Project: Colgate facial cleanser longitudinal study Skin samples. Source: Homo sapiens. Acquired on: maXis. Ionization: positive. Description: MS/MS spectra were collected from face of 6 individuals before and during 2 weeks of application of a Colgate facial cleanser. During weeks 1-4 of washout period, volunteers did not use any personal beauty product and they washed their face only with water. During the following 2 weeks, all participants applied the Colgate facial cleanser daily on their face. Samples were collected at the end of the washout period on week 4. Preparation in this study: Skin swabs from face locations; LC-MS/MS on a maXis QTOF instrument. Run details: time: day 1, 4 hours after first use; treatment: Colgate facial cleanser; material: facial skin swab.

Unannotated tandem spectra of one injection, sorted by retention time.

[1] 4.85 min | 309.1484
107.047; 9 / 116.114; 10 / 127.106; 9 / 137.070; 10 / 147.043; 23 / 151.073; 9 / 153.083; 10 / 157.061; 15 / 161.058; 14 / 185.099; 16 / 189.120; 9 / 217.189; 15 / 218.075; 10 / 230.090; 9 / 231.129; 10 / 267.101; 9 / 275.200; 9 / 277.220; 8 / 289.234; 11 / 293.219; 12 / 307.150; 12 / 309.150; 100

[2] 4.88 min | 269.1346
141.123; 5 / 165.127; 5 / 187.153; 7 / 191.176; 5 / 226.214; 5 / 228.134; 6 / 229.212; 5 / 233.159; 7 / 251.157; 4 / 267.155; 5 / 267.185; 4 / 269.135; 100

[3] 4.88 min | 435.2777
81.067; 8 / 107.077; 9 / 139.052; 13 / 141.085; 8 / 161.123; 9 / 173.079; 10 / 187.088; 10 / 190.125; 9 / 204.140; 9 / 209.130; 9 / 223.100; 11 / 231.138; 8 / 237.218; 12 / 255.010; 9 / 255.228; 16 / 345.058; 10 / 383.281; 9 / 403.096; 10 / 417.122; 12 / 433.156; 36 / 433.254; 66 / 435.278; 100

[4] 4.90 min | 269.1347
153.089; 23 / 161.120; 11 / 167.111; 23 / 173.128; 14 / 175.145; 16 / 211.155; 17 / 217.197; 19 / 231.133; 15 / 232.141; 11 / 240.156; 9 / 247.255; 4 / 250.145; 6 / 251.130; 11 / 251.196; 18 / 253.183; 11 / 267.145; 8 / 269.137; 100

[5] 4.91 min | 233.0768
135.116; 7 / 233.077; 100

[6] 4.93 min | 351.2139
97.061; 19 / 99.042; 34 / 103.052; 29 / 107.051; 21 / 109.107; 40 / 121.068; 20 / 131.081; 25 / 135.077; 19 / 137.129; 25 / 151.035; 22 / 151.098; 27 / 183.063; 22 / 187.115; 28 / 191.139; 30 / 199.150; 25 / 241.157; 26 / 273.192; 23 / 289.189; 34 / 293.146; 19 / 315.214; 24 / 348.999; 23 / 349.200; 100

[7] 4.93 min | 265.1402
88.041; 8 / 97.062; 6 / 107.084; 12 / 108.087; 4 / 111.082; 5 / 161.135; 6 / 163.106; 7 / 173.100; 8 / 177.092; 7 / 195.009; 5 / 205.084; 7 / 209.900; 7 / 221.145; 5 / 223.060; 5 / 235.203; 5 / 246.183; 5 / 247.230; 4 / 265.140; 100

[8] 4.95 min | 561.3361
150.074; 12 / 161.131; 10 / 163.116; 9 / 171.105; 11 / 189.116; 12 / 213.115; 20 / 227.129; 15 / 233.076; 9 / 259.173; 10 / 355.215; 13 / 369.225; 17 / 373.217; 14 / 383.199; 14 / 387.237; 13 / 401.211; 24 / 445.246; 11 / 525.306; 10 / 541.351; 10 / 543.310; 24 / 545.316; 13 / 559.323; 41 / 561.337; 100

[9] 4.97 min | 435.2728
155.146; 16 / 156.070; 14 / 177.128; 20 / 178.078; 17 / 208.148; 15 / 217.007; 20 / 217.087; 17 / 229.167; 15 / 235.126; 15 / 236.130; 13 / 239.186; 22 / 253.138; 13 / 275.205; 21 / 308.222; 16 / 326.152; 14 / 335.224; 19 / 388.284; 17 / 397.290; 16 / 416.285; 15 / 418.275; 14 / 433.258; 100 / 433.308; 14

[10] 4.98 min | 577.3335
130.121; 15 / 143.106; 17 / 157.061; 18 / 243.102; 15 / 244.163; 15 / 251.120; 25 / 261.109; 15 / 265.136; 17 / 267.163; 19 / 325.248; 16 / 333.188; 14 / 339.183; 18 / 361.200; 14 / 378.244; 14 / 419.253; 15 / 437.259; 22 / 461.252; 23 / 557.323; 16 / 559.306; 25 / 561.324; 16 / 575.321; 69 / 577.340; 100

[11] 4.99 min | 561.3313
171.101; 14 / 171.140; 17 / 225.146; 11 / 227.128; 9 / 245.142; 18 / 263.088; 10 / 267.161; 9 / 272.159; 10 / 292.193; 9 / 355.219; 11 / 363.217; 9 / 373.220; 10 / 387.246; 9 / 401.216; 18 / 426.269; 10 / 506.387; 9 / 542.301; 16 / 543.312; 18 / 558.392; 11 / 559.325; 55 / 559.425; 9 / 561.337; 100

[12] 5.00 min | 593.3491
85.030; 25 / 91.036; 28 / 137.054; 50 / 193.125; 23 / 203.112; 24 / 205.151; 24 / 221.088; 33 / 247.068; 56 / 261.073; 24 / 261.184; 25 / 337.100; 26 / 369.238; 48 / 435.239; 26 / 521.291; 25 / 572.346; 25 / 573.367; 29 / 574.339; 25 / 575.308; 24 / 577.393; 25 / 578.333; 24 / 591.341; 44 / 593.341; 100

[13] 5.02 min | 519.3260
128.079; 6 / 135.117; 9 / 189.133; 8 / 209.117; 9 / 217.143; 6 / 227.922; 6 / 249.145; 6 / 273.162; 9 / 283.156; 7 / 316.274; 6 / 333.203; 12 / 349.213; 10 / 354.167; 10 / 374.241; 6 / 385.228; 8 / 403.243; 16 / 406.194; 6 / 499.286; 7 / 501.324; 12 / 517.238; 6 / 517.305; 32 / 519.326; 100

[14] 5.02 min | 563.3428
109.098; 7 / 146.098; 4 / 153.126; 4 / 193.119; 4 / 217.147; 4 / 221.114; 5 / 229.143; 4 / 247.125; 5 / 255.141; 4 / 263.193; 4 / 306.149; 5 / 335.218; 4 / 345.197; 4 / 363.218; 4 / 371.255; 4 / 375.218; 4 / 447.248; 5 / 505.313; 6 / 546.356; 4 / 560.328; 5 / 561.336; 37 / 563.343; 100

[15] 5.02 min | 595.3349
95.087; 40 / 159.112; 35 / 167.112; 38 / 177.127; 51 / 178.055; 48 / 180.101; 43 / 181.036; 36 / 183.095; 34 / 225.117; 34 / 245.138; 49 / 283.142; 38 / 307.153; 38 / 309.202; 49 / 313.195; 37 / 378.205; 35 / 408.207; 39 / 428.191; 32 / 481.294; 38 / 493.292; 42 / 521.287; 63 / 522.288; 39 / 593.335; 100

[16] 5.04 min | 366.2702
93.043; 2 / 110.069; 16 / 138.064; 2 / 138.131; 1 / 152.104; 1 / 156.075; 12 / 157.082; 3 / 165.130; 1 / 166.087; 1 / 175.077; 1 / 210.114; 2 / 211.207; 1 / 248.169; 1 / 301.132; 1 / 320.215; 1 / 320.274; 1 / 321.268; 2 / 348.252; 24 / 349.254; 7 / 350.251; 2 / 364.201; 1 / 366.272; 100

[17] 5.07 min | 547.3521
99.036; 46 / 107.084; 25 / 127.075; 29 / 133.088; 29 / 171.106; 29 / 189.118; 25 / 199.132; 33 / 203.114; 26 / 234.134; 25 / 263.163; 26 / 334.223; 26 / 345.202; 25 / 346.190; 25 / 354.257; 26 / 359.243; 43 / 369.235; 25 / 387.245; 40 / 405.255; 30 / 431.284; 30 / 527.323; 29 / 529.356; 32 / 545.323; 100

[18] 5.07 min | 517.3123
99.039; 10 / 99.048; 12 / 127.077; 15 / 135.081; 10 / 161.100; 16 / 183.135; 10 / 213.128; 11 / 215.107; 12 / 218.160; 11 / 227.180; 9 / 229.148; 14 / 231.166; 10 / 248.136; 11 / 279.166; 16 / 401.290; 10 / 459.277; 12 / 483.318; 19 / 499.319; 19 / 501.387; 10 / 515.290; 14 / 515.354; 9 / 517.318; 100

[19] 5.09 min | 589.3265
167.110; 43 / 189.090; 40 / 189.117; 44 / 193.120; 47 / 213.112; 45 / 231.122; 72 / 253.204; 40 / 291.157; 72 / 295.120; 40 / 307.154; 48 / 360.160; 48 / 365.194; 43 / 383.206; 86 / 399.234; 56 / 401.206; 82 / 402.216; 62 / 571.303; 39 / 571.366; 67 / 572.316; 60 / 587.279; 56 / 587.316; 42 / 587.392; 100

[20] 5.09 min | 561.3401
109.104; 7 / 111.083; 8 / 143.104; 9 / 201.130; 7 / 207.102; 7 / 234.155; 10 / 279.193; 11 / 285.167; 7 / 291.166; 8 / 299.200; 7 / 335.259; 10 / 345.202; 10 / 361.205; 8 / 385.289; 7 / 421.256; 8 / 447.281; 8 / 493.253; 8 / 522.381; 7 / 541.290; 8 / 543.336; 10 / 559.326; 31 / 561.339; 100

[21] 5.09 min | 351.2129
125.094; 62 / 126.098; 48 / 135.111; 42 / 145.096; 61 / 149.058; 64 / 195.089; 64 / 204.168; 46 / 205.123; 61 / 206.163; 62 / 208.112; 61 / 211.097; 65 / 215.028; 50 / 223.094; 70 / 233.067; 51 / 233.139; 47 / 263.131; 46 / 266.176; 55 / 285.129; 44 / 295.174; 52 / 335.175; 48 / 349.203; 100 / 349.306; 49

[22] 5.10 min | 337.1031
95.083; 9 / 107.084; 7 / 109.099; 9 / 125.097; 10 / 128.067; 9 / 135.087; 7 / 137.059; 17 / 151.078; 8 / 167.065; 11 / 169.122; 8 / 177.092; 7 / 217.139; 7 / 220.124; 7 / 221.132; 10 / 246.165; 7 / 293.212; 8 / 293.242; 8 / 302.214; 11 / 315.217; 7 / 320.227; 7 / 335.217; 67 / 337.107; 100

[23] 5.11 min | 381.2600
83.006; 2 / 95.084; 1 / 121.060; 1 / 151.109; 1 / 179.141; 1 / 181.084; 1 / 189.133; 2 / 228.117; 2 / 239.123; 2 / 239.182; 2 / 255.174; 1 / 265.141; 2 / 267.187; 2 / 279.197; 3 / 279.225; 1 / 297.244; 1 / 343.171; 1 / 344.249; 2 / 361.200; 1 / 379.211; 3 / 379.247; 5 / 381.259; 100

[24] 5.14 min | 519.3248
121.102; 10 / 124.084; 11 / 129.052; 10 / 164.052; 13 / 176.105; 12 / 177.084; 15 / 217.145; 11 / 229.136; 11 / 250.116; 11 / 261.118; 10 / 265.158; 9 / 269.196; 12 / 293.186; 14 / 307.182; 10 / 319.157; 15 / 319.190; 15 / 335.221; 16 / 359.187; 17 / 502.348; 12 / 517.277; 39 / 517.305; 45 / 519.325; 100

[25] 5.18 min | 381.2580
95.050; 3 / 105.072; 3 / 111.076; 4 / 121.100; 4 / 133.093; 3 / 179.132; 3 / 188.107; 3 / 193.129; 3 / 200.138; 4 / 207.098; 4 / 227.133; 3 / 238.121; 5 / 251.131; 3 / 291.165; 4 / 298.228; 3 / 300.176; 3 / 346.144; 3 / 361.272; 6 / 379.174; 4 / 379.205; 5 / 379.243; 13 / 381.260; 100

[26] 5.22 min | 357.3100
85.032; 20 / 95.047; 13 / 105.073; 12 / 115.087; 16 / 129.101; 19 / 135.109; 13 / 147.076; 24 / 163.062; 12 / 195.135; 14 / 235.203; 21 / 242.157; 17 / 249.211; 16 / 259.088; 14 / 294.288; 12 / 299.218; 65 / 300.221; 12 / 321.208; 13 / 321.244; 26 / 339.226; 18 / 340.210; 14 / 355.199; 16 / 357.315; 100

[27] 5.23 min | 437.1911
111.112; 3 / 121.039; 7 / 127.103; 3 / 133.106; 3 / 168.076; 3 / 194.084; 3 / 204.027; 3 / 209.080; 3 / 209.120; 3 / 222.099; 3 / 226.144; 3 / 249.151; 5 / 263.198; 3 / 265.146; 3 / 270.202; 3 / 275.166; 3 / 315.069; 3 / 417.283; 9 / 418.282; 3 / 419.232; 3 / 435.286; 16 / 437.196; 100

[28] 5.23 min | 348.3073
91.053; 31 / 119.086; 35 / 125.088; 35 / 126.102; 31 / 163.057; 27 / 187.114; 22 / 197.100; 26 / 205.131; 34 / 206.084; 35 / 210.154; 29 / 234.145; 29 / 237.222; 36 / 243.158; 30 / 249.134; 27 / 264.285; 30 / 269.231; 40 / 282.274; 21 / 305.101; 22 / 312.294; 100 / 330.296; 55 / 331.188; 43 / 346.279; 27

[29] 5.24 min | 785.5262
268.262; 100 / 269.264; 20 / 371.327; 74 / 372.331; 13

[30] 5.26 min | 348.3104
93.065; 16 / 97.025; 25 / 132.064; 17 / 161.134; 19 / 177.056; 15 / 197.120; 16 / 199.147; 18 / 208.955; 15 / 219.178; 16 / 234.135; 15 / 241.038; 17 / 267.179; 28 / 294.285; 17 / 301.141; 16 / 313.124; 22 / 323.140; 19 / 328.279; 22 / 329.210; 15 / 330.302; 34 / 337.247; 16 / 346.180; 19 / 348.313; 100

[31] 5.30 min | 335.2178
95.084; 4 / 107.050; 4 / 135.086; 2 / 135.114; 3 / 137.055; 2 / 151.118; 3 / 157.106; 4 / 158.084; 3 / 181.087; 3 / 191.106; 4 / 211.203; 2 / 219.102; 3 / 241.201; 4 / 245.101; 2 / 248.166; 3 / 253.159; 4 / 289.188; 5 / 290.148; 4 / 301.175; 2 / 317.213; 3 / 333.216; 2 / 335.221; 100

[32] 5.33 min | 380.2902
97.026; 11 / 109.064; 14 / 110.076; 33 / 119.084; 21 / 143.109; 11 / 155.109; 17 / 156.074; 45 / 191.139; 12 / 192.148; 10 / 193.154; 13 / 197.134; 11 / 211.936; 13 / 212.157; 10 / 223.138; 12 / 225.151; 10 / 239.161; 10 / 293.209; 21 / 303.230; 16 / 334.292; 9 / 343.255; 15 / 361.301; 15 / 380.293; 100

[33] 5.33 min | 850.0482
115.033; 6 / 167.068; 7 / 184.074; 8 / 207.035; 5 / 261.107; 6 / 263.128; 6 / 281.106; 5 / 319.935; 6 / 359.946; 9 / 369.230; 5 / 382.249; 6 / 393.226; 6 / 471.944; 7 / 525.323; 6 / 563.985; 10 / 675.982; 12 / 695.983; 5 / 808.005; 100 / 809.003; 10 / 809.046; 7 / 847.428; 6 / 850.057; 26

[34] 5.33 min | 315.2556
105.034; 21 / 106.048; 46 / 121.099; 12 / 125.095; 15 / 149.058; 100 / 155.101; 12 / 173.114; 11 / 202.138; 11 / 203.127; 10 / 219.213; 10 / 223.174; 11 / 244.135; 19 / 259.180; 12 / 261.218; 19 / 264.271; 11 / 269.151; 9 / 277.210; 9 / 279.232; 12 / 295.135; 9 / 295.221; 10 / 297.212; 9 / 298.259; 12

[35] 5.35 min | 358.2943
85.027; 68 / 109.092; 78 / 113.059; 59 / 125.106; 61 / 168.115; 82 / 169.120; 71 / 177.117; 100 / 181.115; 75 / 197.064; 72 / 217.148; 67 / 242.163; 67 / 264.217; 71 / 266.165; 73 / 285.096; 96 / 299.216; 74 / 303.232; 85 / 312.165; 74 / 321.244; 69 / 322.264; 89 / 324.228; 73 / 338.186; 60 / 339.254; 71

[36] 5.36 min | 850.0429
245.929; 11 / 248.915; 12 / 265.008; 16 / 288.196; 10 / 299.929; 12 / 313.190; 12 / 319.932; 22 / 328.982; 12 / 353.200; 10 / 465.860; 15 / 528.311; 10 / 531.264; 10 / 533.294; 12 / 543.942; 14 / 555.367; 10 / 564.004; 11 / 571.338; 12 / 675.984; 23 / 808.005; 100 / 809.009; 24 / 847.458; 22 / 850.042; 52

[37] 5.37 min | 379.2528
109.099; 15 / 125.104; 18 / 130.062; 15 / 138.123; 17 / 143.102; 21 / 144.088; 17 / 145.102; 18 / 151.075; 22 / 156.071; 29 / 167.064; 22 / 169.089; 23 / 171.118; 15 / 173.132; 22 / 205.119; 15 / 227.159; 16 / 229.171; 15 / 287.171; 21 / 343.225; 28 / 360.264; 16 / 377.226; 15 / 377.323; 15 / 379.249; 100

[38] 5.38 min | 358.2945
84.040; 16 / 91.052; 15 / 99.085; 20 / 107.087; 18 / 116.072; 18 / 119.082; 21 / 147.081; 13 / 161.135; 18 / 175.151; 15 / 178.128; 13 / 187.093; 12 / 202.168; 12 / 231.148; 12 / 241.213; 32 / 275.202; 19 / 277.104; 12 / 320.237; 12 / 321.239; 12 / 341.263; 13 / 343.211; 16 / 356.321; 14 / 358.299; 100

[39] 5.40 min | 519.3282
91.051; 8 / 121.068; 9 / 121.105; 10 / 141.054; 8 / 163.075; 9 / 169.081; 11 / 180.079; 8 / 189.092; 9 / 191.143; 14 / 209.152; 12 / 217.153; 9 / 229.140; 10 / 235.135; 11 / 283.156; 9 / 337.095; 10 / 375.207; 9 / 419.235; 10 / 461.291; 10 / 465.356; 8 / 517.301; 19 / 517.331; 25 / 519.330; 100

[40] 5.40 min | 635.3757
105.071; 27 / 149.060; 41 / 149.099; 30 / 151.109; 29 / 175.117; 30 / 191.141; 27 / 193.120; 29 / 214.172; 32 / 293.133; 31 / 315.118; 28 / 318.221; 32 / 318.302; 49 / 319.248; 29 / 337.118; 66 / 341.225; 28 / 347.178; 39 / 352.181; 29 / 596.362; 29 / 602.353; 30 / 617.357; 44 / 633.362; 68 / 635.379; 100

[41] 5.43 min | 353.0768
97.103; 14 / 109.064; 13 / 136.113; 11 / 147.110; 10 / 161.093; 9 / 169.091; 9 / 183.142; 10 / 193.159; 15 / 209.156; 10 / 223.170; 12 / 237.135; 10 / 277.243; 12 / 281.198; 8 / 291.195; 12 / 294.213; 8 / 296.137; 12 / 301.244; 11 / 307.248; 11 / 333.265; 8 / 351.213; 30 / 351.304; 23 / 353.078; 100

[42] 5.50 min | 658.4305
89.062; 42 / 135.075; 44 / 177.163; 29 / 184.092; 29 / 219.139; 34 / 221.137; 28 / 300.285; 36 / 308.294; 52 / 337.104; 100 / 342.263; 34 / 344.315; 79 / 345.182; 50 / 345.217; 27 / 346.208; 30 / 346.294; 29 / 364.237; 34 / 441.313; 29 / 453.335; 35 / 473.339; 29 / 483.296; 39 / 641.426; 36 / 656.385; 38

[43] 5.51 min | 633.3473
155.115; 5 / 165.123; 5 / 179.096; 7 / 219.132; 6 / 243.117; 5 / 257.146; 6 / 309.208; 8 / 317.267; 5 / 319.223; 45 / 327.195; 5 / 334.203; 8 / 335.220; 8 / 337.104; 100 / 337.206; 6 / 338.106; 13 / 340.254; 6 / 341.220; 6 / 419.224; 7 / 519.327; 8 / 540.292; 6 / 631.289; 7 / 631.364; 16

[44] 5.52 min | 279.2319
93.070; 100 / 95.083; 87 / 109.100; 65 / 117.068; 40 / 119.082; 40 / 139.115; 55 / 147.109; 48 / 149.026; 45 / 153.133; 61 / 159.115; 84 / 161.137; 60 / 169.127; 47 / 171.122; 46 / 187.146; 63 / 201.163; 42 / 203.184; 42 / 207.178; 41 / 217.192; 55 / 237.188; 52 / 243.084; 47 / 261.187; 53 / 261.216; 54

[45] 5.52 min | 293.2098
93.070; 52 / 97.027; 39 / 135.084; 60 / 139.076; 34 / 151.111; 48 / 155.138; 48 / 161.102; 47 / 173.134; 59 / 183.135; 81 / 195.153; 39 / 203.089; 29 / 203.138; 30 / 229.111; 29 / 231.121; 35 / 235.105; 35 / 247.199; 26 / 265.235; 62 / 275.012; 35 / 275.165; 35 / 275.205; 100 / 291.159; 39 / 291.189; 42

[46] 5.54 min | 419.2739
109.102; 3 / 133.065; 4 / 139.111; 4 / 143.113; 3 / 165.081; 4 / 187.150; 5 / 189.125; 3 / 196.139; 5 / 199.111; 3 / 209.137; 3 / 215.135; 4 / 217.194; 4 / 251.122; 3 / 275.160; 3 / 278.198; 3 / 357.245; 4 / 381.218; 3 / 386.268; 3 / 401.256; 5 / 417.219; 5 / 417.258; 7 / 419.275; 100

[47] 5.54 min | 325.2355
95.084; 32 / 109.062; 35 / 109.099; 23 / 117.050; 100 / 159.075; 26 / 159.118; 27 / 163.074; 21 / 163.115; 19 / 171.100; 21 / 175.118; 18 / 175.138; 18 / 191.174; 37 / 204.097; 24 / 209.132; 17 / 247.241; 17 / 265.242; 22 / 267.159; 23 / 277.209; 19 / 307.208; 24 / 307.268; 31 / 323.186; 16 / 323.253; 21

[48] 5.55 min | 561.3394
143.102; 15 / 161.134; 10 / 168.098; 11 / 173.099; 15 / 203.186; 10 / 211.184; 11 / 223.144; 13 / 229.113; 15 / 245.135; 14 / 261.150; 10 / 267.169; 10 / 275.186; 16 / 333.193; 11 / 335.187; 11 / 345.180; 12 / 353.185; 20 / 443.241; 11 / 447.262; 11 / 517.355; 14 / 543.335; 12 / 559.330; 30 / 561.340; 100

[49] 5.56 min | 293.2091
109.068; 72 / 123.115; 58 / 131.092; 61 / 137.057; 58 / 137.099; 100 / 167.116; 67 / 175.125; 67 / 180.191; 33 / 189.111; 78 / 213.089; 55 / 217.206; 66 / 237.153; 43 / 248.742; 25 / 257.209; 66 / 259.201; 75 / 271.215; 45 / 273.184; 55 / 275.184; 67 / 275.216; 78 / 277.192; 42 / 277.219; 52 / 291.185; 53

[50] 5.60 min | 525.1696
106.046; 3 / 121.098; 2 / 143.102; 6 / 144.113; 2 / 149.096; 2 / 161.093; 2 / 177.122; 2 / 191.178; 2 / 193.120; 2 / 193.154; 2 / 205.157; 2 / 209.154; 2 / 247.184; 2 / 249.181; 3 / 445.309; 2 / 489.370; 2 / 491.325; 2 / 509.294; 2 / 522.373; 2 / 523.274; 5 / 523.340; 3 / 525.166; 100

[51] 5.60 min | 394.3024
97.061; 2 / 110.070; 8 / 111.074; 3 / 121.100; 3 / 131.077; 3 / 156.074; 30 / 163.105; 2 / 165.123; 2 / 167.068; 2 / 191.141; 2 / 197.197; 2 / 207.102; 2 / 227.153; 2 / 252.204; 3 / 253.143; 2 / 267.219; 3 / 348.307; 3 / 377.298; 2 / 378.354; 2 / 392.211; 2 / 392.239; 3 / 394.299; 100

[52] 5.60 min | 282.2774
100.077; 9 / 101.089; 4 / 125.128; 8 / 183.110; 12 / 183.174; 11 / 187.146; 8 / 194.118; 5 / 204.998; 9 / 212.192; 8 / 221.151; 7 / 227.102; 9 / 238.253; 15 / 239.120; 7 / 242.027; 11 / 243.198; 9 / 243.231; 7 / 245.215; 10 / 252.268; 29 / 263.197; 14 / 263.230; 10 / 265.254; 18 / 282.275; 100

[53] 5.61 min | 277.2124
81.068; 10 / 91.058; 12 / 94.070; 8 / 95.086; 11 / 104.060; 7 / 109.099; 11 / 121.098; 7 / 133.096; 9 / 145.106; 11 / 161.139; 8 / 163.147; 9 / 183.087; 7 / 185.132; 6 / 199.100; 7 / 213.161; 10 / 221.113; 6 / 231.054; 8 / 231.176; 7 / 258.212; 6 / 259.111; 8 / 259.203; 6 / 277.210; 100

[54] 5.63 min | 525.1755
121.098; 6 / 139.079; 6 / 143.087; 6 / 147.101; 6 / 151.113; 9 / 154.092; 7 / 159.113; 8 / 197.141; 7 / 207.143; 7 / 211.148; 9 / 221.115; 10 / 231.181; 7 / 243.180; 7 / 292.197; 6 / 409.148; 7 / 489.361; 6 / 504.318; 8 / 507.365; 13 / 522.274; 6 / 522.337; 7 / 523.312; 11 / 525.169; 100

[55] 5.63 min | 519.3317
97.060; 25 / 171.125; 20 / 181.115; 19 / 183.092; 17 / 184.076; 43 / 193.122; 37 / 198.122; 26 / 225.143; 23 / 245.186; 17 / 247.190; 17 / 249.104; 27 / 263.235; 29 / 275.129; 33 / 291.147; 66 / 293.100; 18 / 293.153; 20 / 302.191; 26 / 323.169; 24 / 463.336; 27 / 503.335; 19 / 517.266; 31 / 517.317; 100

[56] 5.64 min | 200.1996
109.096; 5 / 130.084; 4 / 155.103; 3 / 181.155; 16 / 200.197; 100

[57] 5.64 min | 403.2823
97.062; 4 / 123.076; 4 / 133.088; 5 / 145.040; 5 / 154.123; 4 / 173.097; 4 / 189.132; 5 / 189.155; 6 / 217.091; 4 / 221.215; 5 / 231.129; 4 / 238.122; 5 / 259.165; 6 / 263.151; 6 / 273.179; 5 / 277.213; 4 / 342.157; 8 / 385.211; 5 / 385.251; 6 / 386.273; 5 / 401.274; 12 / 403.279; 100

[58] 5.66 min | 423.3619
89.057; 4 / 95.050; 4 / 115.115; 5 / 139.102; 4 / 166.106; 4 / 193.123; 5 / 229.196; 5 / 231.187; 6 / 235.144; 4 / 239.128; 4 / 267.165; 8 / 279.247; 4 / 282.177; 4 / 289.201; 4 / 305.159; 4 / 320.298; 100 / 321.297; 42 / 323.304; 4 / 383.140; 4 / 405.174; 4 / 421.300; 4 / 423.363; 22

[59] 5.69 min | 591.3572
83.084; 22 / 95.084; 23 / 99.045; 22 / 121.102; 27 / 133.093; 23 / 147.121; 27 / 163.113; 30 / 173.130; 21 / 189.116; 22 / 238.139; 22 / 275.125; 46 / 295.134; 23 / 331.204; 21 / 333.198; 47 / 347.224; 47 / 401.223; 42 / 416.240; 22 / 545.285; 22 / 573.375; 46 / 588.383; 32 / 589.320; 30 / 589.404; 100

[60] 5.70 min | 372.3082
85.024; 6 / 105.029; 4 / 109.060; 4 / 165.115; 3 / 173.122; 3 / 183.154; 3 / 210.155; 3 / 221.087; 3 / 227.145; 4 / 253.207; 7 / 275.223; 3 / 311.213; 4 / 313.239; 15 / 314.232; 8 / 327.213; 4 / 333.163; 4 / 345.211; 3 / 353.267; 4 / 354.284; 3 / 356.293; 4 / 370.342; 3 / 372.304; 100

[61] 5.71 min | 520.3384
104.109; 33 / 145.070; 22 / 156.096; 22 / 177.137; 26 / 184.073; 100 / 207.135; 31 / 241.215; 32 / 249.148; 33 / 251.115; 26 / 256.962; 26 / 267.155; 35 / 275.202; 31 / 277.222; 28 / 279.154; 41 / 291.184; 25 / 405.235; 26 / 505.352; 28 / 517.283; 34 / 517.386; 55 / 518.309; 43 / 518.387; 39 / 520.343; 84

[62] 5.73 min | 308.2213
107.081; 15 / 125.091; 16 / 156.077; 14 / 159.126; 10 / 164.103; 28 / 165.086; 10 / 165.107; 15 / 167.144; 11 / 173.116; 11 / 181.122; 16 / 186.088; 14 / 190.158; 10 / 192.131; 59 / 193.060; 10 / 215.174; 10 / 239.119; 10 / 244.156; 14 / 258.127; 10 / 290.207; 19 / 291.202; 15 / 291.231; 13 / 308.225; 100

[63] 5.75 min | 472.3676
107.086; 5 / 121.098; 5 / 143.104; 7 / 162.109; 5 / 163.156; 7 / 179.120; 5 / 189.120; 4 / 191.112; 6 / 198.084; 6 / 223.168; 6 / 236.148; 83 / 237.149; 8 / 295.178; 5 / 381.367; 6 / 392.243; 5 / 403.329; 6 / 435.254; 5 / 435.332; 6 / 454.352; 10 / 457.309; 6 / 470.256; 5 / 472.361; 100
